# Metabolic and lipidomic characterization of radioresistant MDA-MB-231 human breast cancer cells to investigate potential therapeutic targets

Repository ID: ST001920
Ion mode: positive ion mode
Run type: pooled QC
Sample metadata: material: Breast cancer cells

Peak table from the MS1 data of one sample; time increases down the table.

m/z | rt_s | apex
762.5 | 22 | 2.6e4
821.4 | 22 | 2.2e4
1168.4 | 22 | 2.2e4
1033.9 | 22 | 2.0e4
622.4 | 22 | 1.7e4
985.2 | 22 | 2.9e4
805.1 | 22 | 2.9e4
782.5 | 22 | 2.8e4
703.5 | 22 | 2.3e4
775.3 | 22 | 2.0e4
579.3 | 22 | 1.9e4
641.3 | 22 | 1.9e4
627.2 | 22 | 1.8e4
522.7 | 22 | 1.8e4
734.4 | 22 | 2.9e4
985.4 | 22 | 2.1e4
825.3 | 22 | 1.8e4
719.8 | 22 | 1.7e4
721.5 | 22 | 1.7e4
791.1 | 22 | 1.7e4
590.6 | 22 | 1.6e4
825.6 | 22 | 1.6e4
532.1 | 22 | 3.1e4
817.9 | 22 | 2.9e4
722.6 | 22 | 1.6e4
759.7 | 23 | 3.0e4
508.6 | 23 | 2.4e4
821.8 | 23 | 2.1e4
531.8 | 23 | 1.8e4
762.1 | 23 | 2.6e4
508.6 | 23 | 2.4e4
594.3 | 23 | 2.9e4
810.6 | 23 | 2.4e4
735.0 | 23 | 2.3e4
832.2 | 23 | 2.1e4
1168.1 | 23 | 1.8e4
777.1 | 23 | 1.7e4
684.7 | 23 | 1.7e4
601.0 | 23 | 1.7e4
781.6 | 23 | 1.6e4
